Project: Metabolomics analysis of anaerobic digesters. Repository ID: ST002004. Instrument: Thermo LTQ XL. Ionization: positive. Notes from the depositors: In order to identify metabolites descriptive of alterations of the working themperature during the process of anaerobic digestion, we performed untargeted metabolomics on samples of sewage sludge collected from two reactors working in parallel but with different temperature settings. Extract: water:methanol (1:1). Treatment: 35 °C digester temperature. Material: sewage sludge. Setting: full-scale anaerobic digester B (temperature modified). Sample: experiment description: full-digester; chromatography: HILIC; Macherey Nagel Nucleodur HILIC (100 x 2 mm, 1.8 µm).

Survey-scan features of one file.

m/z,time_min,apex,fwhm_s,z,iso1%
466.408,0.63,2.0e4,6,-,-
205.107,0.63,1.1e4,4,-,-
164.999,0.63,1.1e4,9,-,-
150.127,0.63,8.6e3,4,-,-
209.153,0.63,8.5e3,7,-,-
336.310,0.65,4.3e4,7,1,23
249.206,0.65,1.6e4,5,-,-
247.154,0.65,8.2e3,5,-,-
432.237,0.66,7.2e4,4,-,-
415.211,0.66,7.0e4,5,1,18
235.154,0.66,2.7e4,6,-,-
276.180,0.66,1.7e4,4,-,-
228.232,0.66,1.5e4,5,-,-
209.153,0.66,1.2e4,6,-,-
404.206,0.68,2.4e5,4,1,15
387.180,0.68,2.2e5,4,1,17
357.311,0.68,3.4e4,4,-,-
394.352,0.68,2.7e4,8,1,25
293.195,0.68,1.6e4,4,-,-
397.294,0.68,9.9e3,6,-,-
380.336,0.70,2.3e4,6,-,-
363.310,0.70,1.7e4,6,-,-
351.248,0.70,1.1e4,5,-,-
322.222,0.70,8.8e3,6,-,-
264.180,0.70,8.8e3,7,-,-
199.132,0.70,8.5e3,6,-,-
258.242,0.71,2.5e5,5,-,-
228.196,0.71,3.9e4,6,1,14
235.190,0.71,1.2e4,5,-,-
237.102,0.73,2.8e4,3,-,-
279.216,0.73,2.7e4,6,-,-
221.174,0.73,2.5e4,4,-,-
292.905,0.73,2.4e4,20,-,-
452.394,0.73,1.9e4,10,-,-
584.559,0.73,1.5e4,4,-,-
424.327,0.73,1.3e4,5,-,-
570.544,0.73,1.1e4,5,-,-
214.180,0.73,1.0e4,5,-,-
321.986,0.73,1.0e4,7,-,-
144.982,0.74,2.6e5,6,1,3
207.159,0.74,2.6e5,4,1,6
224.185,0.74,5.9e4,4,-,-
243.170,0.74,4.0e4,3,-,-
510.435,0.74,1.1e4,7,-,-
459.351,0.74,9.8e3,4,-,-
229.141,0.74,9.5e3,4,-,-
231.159,0.76,8.0e4,6,-,-
249.169,0.76,5.0e4,4,-,-
438.378,0.76,3.8e4,5,1,29
208.154,0.76,2.6e4,5,-,-
244.227,0.76,2.3e4,4,-,-
142.016,0.76,2.0e4,7,-,-
266.196,0.76,1.9e4,6,-,-
540.409,0.76,1.5e4,6,-,-
271.151,0.76,1.4e4,6,-,-
88.075,0.77,3.6e5,7,-,-
324.238,0.77,9.2e4,6,-,-
382.280,0.77,7.3e4,6,-,-
498.363,0.77,6.2e4,5,1,24
440.321,0.77,5.1e4,5,1,21
159.043,0.77,5.1e4,9,-,-
424.363,0.77,4.7e4,3,1,19
172.133,0.77,3.9e4,4,-,-
115.075,0.77,2.7e4,6,-,-
227.164,0.77,1.6e4,4,-,-
656.494,0.77,1.3e4,4,-,-
173.117,0.77,1.3e4,4,-,-
329.193,0.77,1.3e4,5,-,-
271.190,0.77,8.2e3,7,-,-
64.015,0.79,2.8e5,5,-,-
193.143,0.79,1.7e5,3,-,-
273.167,0.79,1.1e5,4,-,-
482.404,0.79,7.9e4,3,-,-
468.389,0.79,4.6e4,4,-,-
496.420,0.79,2.3e4,3,-,-
540.447,0.79,2.2e4,6,-,-
286.237,0.79,1.9e4,3,-,-
117.091,0.79,1.7e4,4,-,-
500.378,0.80,1.3e5,3,-,-
295.227,0.80,1.3e5,4,-,-
311.222,0.80,8.9e4,3,-,-
324.069,0.80,6.5e4,6,-,-
331.209,0.80,6.2e4,3,-,-
293.211,0.80,5.9e4,5,-,-
288.110,0.80,5.7e4,9,-,-
512.415,0.80,5.4e4,4,-,-
192.138,0.80,3.6e4,4,-,-
732.548,0.80,3.4e4,4,-,-
570.456,0.80,3.4e4,5,-,-
672.490,0.80,1.9e4,5,1,61
272.258,0.82,3.0e5,4,1,16
300.289,0.82,1.4e5,4,1,11
585.426,0.82,6.6e4,3,2,45
614.446,0.82,6.2e4,6,-,-
556.404,0.82,5.8e4,6,-,-
244.191,0.82,5.2e4,4,-,-
400.290,0.82,5.0e4,4,-,-
444.316,0.82,4.2e4,3,-,-
527.383,0.82,3.9e4,3,-,-
286.274,0.82,3.6e4,4,-,-
